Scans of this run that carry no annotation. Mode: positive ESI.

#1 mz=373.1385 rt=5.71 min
Mz: [170.055,179.077,180.097,181.092,182.076,182.113,194.113,210.087,212.124,213.156,216.082,228.120,233.067,236.090,261.062,261.118,263.078,264.086,265.094,265.114,285.131,291.073,295.105,296.108,313.117,323.100,341.111,371.217]
rel_int: [78,23,17,21,28,22,27,22,34,36,18,19,18,21,18,18,34,18,42,31,34,38,100,23,49,45,30,26]

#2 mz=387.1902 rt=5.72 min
Mz: [131.043,177.061,184.092,194.113,201.061,211.119,212.124,219.072,221.124,237.084,257.125,273.121,279.183,280.187,295.177,296.162,323.173,325.117,325.189,341.184,357.143,365.185,366.187,369.180,370.183,384.200,385.139,387.190]
rel_int: [19,21,34,46,34,42,21,32,57,57,47,24,66,20,20,25,84,52,76,68,36,26,19,100,24,20,59,34]

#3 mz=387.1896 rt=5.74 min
Mz: [131.043,177.061,179.077,194.113,201.061,209.103,211.119,212.123,219.072,221.124,237.083,255.110,257.125,273.121,279.183,293.126,311.137,323.173,325.117,325.189,341.184,357.143,365.184,367.127,369.180,370.182,385.138,387.192]
rel_int: [23,28,89,53,63,24,42,23,38,71,88,29,44,45,68,22,22,53,77,55,62,43,23,22,92,25,100,42]

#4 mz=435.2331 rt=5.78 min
Mz: [180.097,210.108,230.135,239.135,258.131,263.135,265.115,273.122,273.178,275.136,275.172,279.131,283.127,289.127,291.131,297.141,305.113,309.157,318.179,319.182,321.180,343.138,351.189,399.211,401.170,402.173,417.222,432.214]
rel_int: [9,8,14,12,9,8,11,8,9,9,8,21,15,10,14,15,8,15,100,15,10,10,19,12,29,9,9,10]

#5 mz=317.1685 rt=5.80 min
Mz: [114.049,132.096,138.049,140.065,141.133,142.044,144.060,152.102,158.076,158.089,158.112,166.080,167.113,169.128,170.113,171.071,172.091,183.086,183.144,200.103,211.139,213.119,216.080,227.136,232.108,233.111,257.146,269.138]
rel_int: [16,25,7,10,8,36,7,10,30,8,13,11,47,19,26,8,21,11,23,8,35,17,8,26,100,20,22,10]

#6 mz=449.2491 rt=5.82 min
Mz: [160.055,164.066,166.081,184.092,186.108,194.113,200.087,201.119,219.130,230.135,233.125,237.083,263.136,279.131,281.147,287.194,297.142,298.145,309.142,311.158,311.194,327.153,333.143,345.164,353.205,413.228,414.231,431.238]
rel_int: [20,30,26,59,29,37,33,58,20,19,23,24,29,81,24,90,100,19,25,19,27,73,21,65,28,60,18,55]

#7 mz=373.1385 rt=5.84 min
Mz: [170.055,182.113,194.114,195.051,211.046,212.124,221.067,233.067,235.082,236.090,247.083,251.078,261.063,263.078,264.086,265.094,279.074,285.157,291.074,295.105,296.108,305.089,313.116,323.101,324.104,341.112,342.114,371.196]
rel_int: [13,24,17,11,12,44,11,34,13,18,11,19,27,29,12,37,31,18,61,100,18,27,46,62,12,37,11,13]

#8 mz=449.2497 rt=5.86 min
Mz: [160.055,164.065,166.081,184.092,186.108,200.087,201.119,202.103,219.129,233.124,237.084,244.114,263.136,279.132,281.146,287.194,297.142,298.146,309.143,311.194,319.127,327.153,328.156,345.164,353.206,413.228,414.232,431.239]
rel_int: [20,28,20,57,32,28,57,15,22,22,22,18,32,82,27,93,100,17,33,23,15,86,15,69,24,73,17,60]

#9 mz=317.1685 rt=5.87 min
Mz: [118.080,120.076,150.085,156.060,158.075,162.086,167.113,169.129,170.092,170.113,171.087,172.092,172.109,182.093,183.086,186.086,187.083,198.110,200.103,202.082,225.119,232.110,239.149,252.136,257.147,270.150,285.159,289.189]
rel_int: [30,100,27,34,40,29,69,30,36,36,43,50,38,28,65,42,40,28,60,35,32,34,35,31,52,32,32,38]

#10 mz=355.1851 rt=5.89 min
Mz: [152.066,166.081,178.082,194.113,195.051,196.092,211.046,214.176,221.067,233.067,235.082,236.090,247.083,251.078,261.063,263.079,265.095,269.182,279.074,281.089,291.074,295.106,305.089,309.085,313.115,323.101,341.112,353.184]
rel_int: [20,42,22,30,14,66,16,23,20,32,29,19,13,24,20,53,37,15,21,38,53,100,19,78,43,42,35,19]

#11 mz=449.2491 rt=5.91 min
Mz: [160.055,164.066,166.081,184.092,186.108,200.087,201.119,202.103,219.130,233.125,244.115,263.136,279.132,280.135,281.147,287.194,297.142,298.146,299.157,309.143,311.195,327.153,345.164,353.206,413.228,414.231,431.239,432.242]
rel_int: [17,22,13,48,30,26,56,14,17,26,14,22,84,14,25,71,100,18,13,25,21,74,61,20,57,14,50,14]

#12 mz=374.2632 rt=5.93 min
Mz: [114.085,159.107,160.111,173.123,174.144,182.076,187.103,188.160,189.163,213.073,231.108,264.099,295.105]
rel_int: [3,100,9,18,5,5,4,38,4,8,3,3,7]

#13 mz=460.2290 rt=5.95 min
Mz: [140.065,179.077,182.076,194.113,215.135,219.073,230.135,237.084,237.119,253.115,253.151,255.132,264.121,281.090,281.149,282.093,283.126,285.178,293.146,297.143,301.137,309.085,310.089,311.159,327.096,333.145,428.144,458.263]
rel_int: [34,33,36,33,42,34,73,46,50,38,33,34,100,48,35,34,53,42,33,41,66,93,43,58,57,46,45,42]

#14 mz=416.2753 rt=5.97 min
Mz: [170.113,174.144,183.108,188.159,194.113,197.124,198.127,201.119,215.135,216.138,222.109,257.147,258.131,273.132,279.074,285.121,285.142,291.074,295.105,309.085,310.089,313.116,321.180,323.101,357.163,371.216,399.213,400.215]
rel_int: [11,30,28,26,10,48,10,49,100,10,9,9,11,13,8,9,11,12,12,41,8,10,8,17,8,25,47,12]

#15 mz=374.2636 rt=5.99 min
Mz: [159.107,168.097,171.144,174.144,184.092,196.092,197.053,198.061,198.123,199.064,212.124,214.057,215.060,215.112,231.119,232.068,241.068,242.052,255.110,260.063,270.146,277.127,295.105,309.132,313.116,327.144,355.138,356.141]
rel_int: [20,11,48,45,11,17,12,100,11,11,8,80,13,9,8,27,24,24,10,10,8,12,20,10,14,13,56,12]

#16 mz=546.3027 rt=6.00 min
Mz: [184.092,227.171,241.188,251.136,255.167,261.121,263.136,265.116,269.183,279.132,281.147,288.141,299.157,304.173,309.142,317.168,327.153,345.165,367.221,380.162,385.230,386.263,398.170,399.173,403.243,462.297,510.281,510.318]
rel_int: [23,61,56,68,32,29,36,25,58,73,81,25,100,30,45,67,38,29,33,24,24,27,41,23,27,36,27,23]

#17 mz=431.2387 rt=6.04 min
Mz: [152.101,170.112,178.081,191.112,213.109,219.109,223.140,230.134,237.083,238.087,263.134,264.097,265.187,269.184,272.145,281.090,283.199,284.201,297.143,299.101,303.131,309.085,310.089,327.096,398.134,399.169,429.181,431.237]
rel_int: [13,81,11,12,16,33,12,14,87,12,12,12,16,15,13,38,100,16,18,16,17,37,13,24,26,14,23,17]

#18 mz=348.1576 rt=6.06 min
Mz: [144.075,152.065,163.044,164.065,166.080,177.060,189.062,189.098,191.112,194.114,201.062,205.056,217.058,219.072,228.098,230.100,233.125,235.067,235.104,248.103,249.107,260.109,266.136,274.153,309.086,319.127,344.231,348.157]
rel_int: [8,10,8,10,8,8,14,12,13,10,9,45,11,9,8,8,9,8,14,100,21,13,8,11,10,25,9,47]

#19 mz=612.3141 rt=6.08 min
Mz: [168.096,184.092,229.151,233.124,241.189,251.136,261.120,263.136,269.183,270.132,279.131,281.147,291.131,299.158,304.174,309.143,327.153,349.211,359.159,367.221,385.232,442.198,460.207,528.272,529.274,558.281,576.293,594.303]
rel_int: [26,37,26,56,32,37,37,41,38,31,45,100,26,53,31,28,23,33,44,28,25,31,26,77,24,36,33,25]

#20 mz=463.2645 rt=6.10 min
Mz: [132.096,170.113,184.092,194.113,200.124,200.161,209.124,210.073,215.135,221.124,233.146,237.119,253.224,255.131,265.116,269.183,283.127,293.147,301.137,301.210,302.141,305.147,311.158,323.159,341.168,359.180,427.244,445.255]
rel_int: [25,26,23,42,30,26,28,25,52,36,23,57,30,59,34,26,100,53,81,98,22,25,84,22,57,45,32,33]

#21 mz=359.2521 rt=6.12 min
Mz: [154.154,170.113,180.096,198.107,200.160,201.163,204.133,214.175,216.118,221.067,233.067,235.082,251.077,263.079,264.083,265.093,279.074,281.089,291.074,295.105,305.090,306.276,309.084,310.088,313.116,323.101,341.112,357.158]
rel_int: [33,10,7,7,100,7,7,20,11,7,10,9,11,18,8,15,7,15,21,36,11,12,55,10,16,18,7,11]

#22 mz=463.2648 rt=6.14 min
Mz: [154.118,160.055,164.066,184.092,194.113,200.087,200.124,202.102,215.135,216.119,221.125,247.141,257.147,258.130,277.152,293.147,295.163,301.210,305.147,311.158,323.159,325.211,341.169,359.180,367.222,427.244,428.247,445.255]
rel_int: [19,18,27,49,18,28,35,19,72,23,23,22,18,31,33,81,22,100,20,97,34,24,75,71,23,56,18,62]

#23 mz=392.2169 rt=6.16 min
Mz: [140.138,148.106,149.018,151.082,154.154,173.123,174.127,175.045,176.101,179.077,180.080,188.160,197.123,205.056,221.124,222.143,230.134,233.124,247.142,253.224,261.120,263.078,275.136,295.142,311.158,346.211,364.222,392.217]
rel_int: [12,5,6,9,7,27,7,5,8,100,11,9,5,14,6,4,4,5,6,13,12,7,5,5,5,9,6,69]

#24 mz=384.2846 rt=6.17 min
Mz: [169.129,170.131,173.123,185.160,188.160,189.164,190.081,197.124,221.125,287.230]
rel_int: [100,10,19,3,56,6,5,11,5,5]

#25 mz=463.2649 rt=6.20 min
Mz: [154.117,160.055,164.065,184.092,200.087,200.124,202.103,215.135,233.146,247.140,258.130,277.152,293.147,295.163,301.210,302.213,311.158,312.161,323.158,325.210,341.169,342.172,359.180,367.221,427.243,428.246,445.254,446.258]
rel_int: [27,19,30,58,29,40,15,64,22,18,28,31,74,25,83,15,100,16,34,23,91,17,73,21,71,17,66,17]

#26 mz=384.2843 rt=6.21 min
Mz: [169.128,170.131,173.124,185.160,188.159,189.163,190.081,193.129,197.124,221.124,251.135,273.131,279.132,287.229,295.104,327.132,328.142,341.192,373.141,381.178]
rel_int: [100,8,10,4,48,3,5,3,12,13,3,5,8,7,7,4,3,5,6,3]

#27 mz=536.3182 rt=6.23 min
Mz: [159.108,166.081,170.054,174.144,187.103,188.065,188.160,197.125,198.108,201.119,215.135,229.115,237.119,261.120,265.114,267.130,275.137,281.109,281.145,285.142,287.231,374.204,375.153,396.213,533.301,534.257,534.351,536.326]
rel_int: [39,16,16,18,14,14,100,14,20,94,30,28,31,16,21,14,17,15,25,44,17,18,19,20,17,27,26,14]

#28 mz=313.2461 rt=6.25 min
Mz: [138.086,140.101,154.081,154.154,155.157,166.081,200.160,201.163,206.077,242.115]
rel_int: [4,3,6,65,11,5,100,13,4,5]

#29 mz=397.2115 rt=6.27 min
Mz: [138.122,139.126,140.138,147.038,154.154,165.049,188.139,194.112,197.124,200.160,204.134,205.137,211.140,232.108,233.112,237.193,238.196,249.062,249.156,250.140,251.143,253.224,257.146,267.074,277.130,283.197,299.231,300.233]
rel_int: [38,5,30,5,20,12,8,5,4,5,39,5,7,31,9,31,8,5,4,100,13,16,7,7,5,6,73,11]

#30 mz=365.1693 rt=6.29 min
Mz: [154.153,164.065,166.117,175.081,177.133,191.076,194.113,200.160,201.061,201.163,206.076,208.092,219.072,221.124,246.133,251.099,259.141,261.157,287.137,289.151,291.167,305.147,306.151,315.133,319.163,333.144,337.175,365.169]
rel_int: [35,16,25,11,14,28,35,100,77,11,13,11,15,15,25,12,17,48,15,29,16,57,11,41,12,14,32,54]

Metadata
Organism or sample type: Aspergillus fumigatus
Instrument: impact II
Sample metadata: medium: YPD; strain: CBS144.89
Study: Aspergillus fumigatus CBS144.89 in different media
Tags: Aspergillus fumigatus, Aspergillus, Aspergillus nidulans FGSC A4
